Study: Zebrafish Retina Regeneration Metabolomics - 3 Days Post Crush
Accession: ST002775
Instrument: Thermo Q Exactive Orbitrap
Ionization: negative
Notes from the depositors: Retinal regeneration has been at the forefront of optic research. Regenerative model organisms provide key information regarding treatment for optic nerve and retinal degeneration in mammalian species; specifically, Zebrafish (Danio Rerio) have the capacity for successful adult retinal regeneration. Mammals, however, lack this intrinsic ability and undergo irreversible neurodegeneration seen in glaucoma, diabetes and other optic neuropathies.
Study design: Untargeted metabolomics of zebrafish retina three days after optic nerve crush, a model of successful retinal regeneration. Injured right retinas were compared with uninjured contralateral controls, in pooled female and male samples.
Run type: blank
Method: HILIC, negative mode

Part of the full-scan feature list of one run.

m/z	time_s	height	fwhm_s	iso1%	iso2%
241.039	44	8.8e5	3	-	-
117.928	47	4.8e6	7	-	-
293.177	49	2.5e6	46	17	-
329.153	49	3.7e5	46	-	-
167.020	51	1.4e6	4	-	-
227.041	51	3.6e5	4	-	-
225.008	54	8.0e5	5	-	-
99.925	54	6.8e5	15	-	-
278.996	54	2.6e5	5	-	-
116.928	55	4.6e7	13	-	-
80.916	56	6.2e5	5	-	-
136.891	60	7.7e5	9	-	-
219.176	61	2.9e6	248	-	-
284.268	62	2.7e5	192	-	-
136.891	63	6.6e5	7	-	-
130.956	63	3.8e5	23	-	-
133.076	63	3.5e5	9	-	-
116.928	64	4.6e7	12	0	-
116.928	69	5.1e7	10	-	-
158.938	69	4.5e7	6	-	-
159.939	69	5.2e6	19	-	-
99.925	69	7.1e5	6	-	-
121.029	71	5.3e6	14	8	-
134.894	72	1.3e6	4	-	-
116.928	74	5.0e7	5	-	-
132.923	74	5.5e5	17	-	-
130.956	75	4.3e5	15	-	-
116.928	79	4.9e7	15	-	-
136.891	80	5.7e5	12	-	-
99.925	81	7.3e5	21	-	-
132.923	81	5.3e5	4	-	-
133.076	81	3.4e5	47	-	-
159.939	82	5.2e6	13	-	-
114.017	83	3.1e6	8	3	4
132.923	85	6.2e5	5	-	-
116.928	86	4.9e7	8	-	-
158.938	86	4.6e7	18	-	-
159.939	86	5.3e6	9	-	-
129.055	92	5.7e5	7	-	-
136.891	93	5.7e5	14	-	-
132.923	93	5.6e5	6	-	-
155.001	94	4.7e6	57	-	-
117.928	96	5.3e6	4	-	-
129.055	98	5.2e5	23	-	-
116.928	99	4.9e7	16	0	-
158.939	99	4.6e7	5	-	-
99.925	99	7.0e5	10	-	-
136.891	102	5.5e5	13	-	-
116.928	103	4.9e7	4	-	-
116.928	106	4.9e7	7	-	-
117.928	106	5.5e6	8	-	-
158.938	111	5.1e7	14	-	-
116.928	112	5.1e7	5	-	-
116.928	114	4.8e7	4	-	-
130.956	115	5.3e5	36	-	-
158.938	117	4.9e7	4	-	-
132.923	117	6.5e5	25	-	-
155.001	118	5.4e6	25	-	-
99.925	118	7.0e5	10	-	-
116.930	118	2.8e5	5	-	-
132.923	121	6.9e5	5	-	-
101.023	122	5.1e5	15	-	-
155.001	123	5.4e6	4	-	-
156.944	123	2.7e6	53	-	-
116.928	124	5.2e7	3	0	-
159.939	124	6.2e6	12	-	-
133.013	124	2.7e6	61	-	-
129.055	124	5.0e5	13	-	-
117.928	125	6.0e6	25	-	-
99.925	125	7.7e5	16	-	-
130.956	125	5.3e5	12	-	-
116.928	126	5.3e7	13	0	-
84.008	126	1.8e6	151	-	-
117.928	131	5.9e6	4	-	-
159.939	131	5.8e6	8	-	-
130.956	131	5.3e5	13	-	-
158.942	135	3.0e5	20	-	-
155.001	137	5.9e6	7	-	-
101.023	137	3.1e5	18	-	-
158.939	140	5.6e7	23	2	-
116.928	140	5.3e7	14	-	-
159.939	140	6.2e6	8	-	-
156.944	140	2.9e6	55	-	-
99.925	140	7.7e5	8	-	-
155.001	141	5.9e6	8	-	-
132.923	141	7.7e5	31	-	-
158.942	142	3.6e5	20	-	-
136.891	145	7.6e5	6	-	-
116.928	147	5.4e7	6	-	-
117.928	147	6.1e6	6	-	-
129.055	147	5.4e5	23	-	-
116.928	150	4.9e7	7	-	-
99.925	152	6.3e5	8	-	-
117.055	152	5.9e5	14	-	-
101.023	153	2.9e5	37	-	-
129.055	155	5.0e5	10	7	-
130.956	159	5.4e5	18	-	-
158.938	160	4.0e7	12	-	-
155.001	160	6.5e6	23	-	-
141.016	160	5.6e6	127	-	-
116.928	162	5.0e7	5	-	-
216.854	162	2.1e6	19	-	-
135.894	162	4.2e5	22	-	-
97.040	163	3.9e5	57	-	-
119.034	164	3.5e6	77	-	-
132.923	164	7.1e5	30	-	-
417.323	164	7.1e5	178	24	-
117.928	165	5.5e6	6	-	-
193.108	165	3.4e5	281	11	-
129.055	171	4.4e5	31	-	-
116.928	173	5.0e7	12	-	-
99.925	173	5.7e5	13	-	-
134.894	175	6.4e6	32	-	-
135.894	175	7.6e5	16	6	-
180.842	175	2.4e5	44	-	-
178.844	175	2.3e5	48	-	-
116.928	177	4.9e7	4	-	-
136.891	177	2.0e6	7	-	-
119.034	178	3.7e6	5	-	-
214.859	178	3.1e5	108	-	-
117.928	182	5.2e6	7	-	-
130.956	182	4.9e5	17	-	-
116.928	183	4.8e7	7	0	-
158.938	183	2.7e7	6	-	-
155.001	184	5.0e6	6	-	-
141.016	184	4.3e6	9	-	-
119.034	185	3.6e6	7	-	-
216.854	185	3.0e6	34	-	-
133.013	185	1.3e6	6	-	-
121.040	185	2.3e5	35	-	-
116.928	188	4.9e7	6	-	-
130.956	188	5.1e5	7	-	-
155.001	189	5.0e6	6	-	-
84.008	189	1.5e6	38	-	-
135.894	189	6.1e5	15	-	-
99.925	189	5.3e5	23	-	-
91.029	189	2.8e5	149	-	-
136.891	190	1.7e6	15	-	-
116.928	193	4.6e7	4	0	-
133.013	194	1.2e6	20	-	-
374.329	194	2.3e5	20	24	-
155.001	195	5.2e6	4	-	-
116.928	196	4.8e7	10	-	-
216.854	198	2.3e6	10	-	-
97.040	198	3.6e5	7	-	-
130.956	201	5.6e5	8	-	-
117.928	203	5.1e6	7	-	-
155.001	203	5.1e6	7	-	-
116.928	204	4.6e7	14	-	-
135.894	205	6.3e5	22	-	-
132.867	205	3.8e5	13	-	-
119.034	207	4.0e6	41	-	-
159.939	208	2.1e6	8	-	-
129.055	208	3.9e5	19	-	-
158.939	211	1.6e7	4	-	-
158.939	216	1.4e7	18	-	-
155.001	216	5.5e6	14	-	-
159.939	216	1.9e6	5	-	-
136.891	216	1.6e6	8	-	-
340.797	216	2.6e5	111	-	-
133.013	218	9.5e5	7	-	-
132.867	218	5.0e5	14	-	-
116.928	219	4.0e7	24	-	-
99.925	219	3.1e5	18	-	-
97.040	220	3.8e5	82	-	-
294.832	223	3.4e5	55	-	-
167.836	223	2.4e5	67	-	-
155.001	225	5.5e6	8	-	-
133.013	225	9.3e5	7	-	-
130.957	225	6.6e5	20	-	-
132.867	228	5.8e5	9	-	-
116.925	228	3.0e5	22	-	-
133.013	231	8.6e5	10	-	-
119.034	232	4.0e6	10	-	-
130.957	232	8.0e5	9	-	-
150.886	232	3.4e5	38	-	-
132.954	232	3.3e5	8	-	-
164.837	232	3.1e5	39	-	-
152.883	232	2.9e5	31	-	-
136.891	233	1.9e6	20	-	-
238.913	233	1.2e6	42	-	-
132.867	233	6.5e5	19	-	-
135.894	233	6.2e5	12	6	37
174.964	233	3.5e5	28	-	-
132.899	233	3.3e5	14	-	-
237.917	233	3.0e5	38	-	-
166.836	233	2.5e5	42	-	-
160.935	234	3.9e6	42	-	-
216.854	234	2.4e6	39	-	-
159.939	234	2.0e6	48	-	-
164.839	234	9.0e5	40	-	-
162.842	234	8.9e5	42	-	-
316.891	234	7.8e5	46	21	8
161.935	234	4.3e5	42	14	-
166.835	234	3.6e5	39	-	-
134.865	236	2.6e5	80	-	-
152.002	236	2.3e5	9	-	-
192.911	237	4.4e5	50	-	-
155.001	238	5.7e6	15	-	-
195.906	238	1.3e6	49	-	-
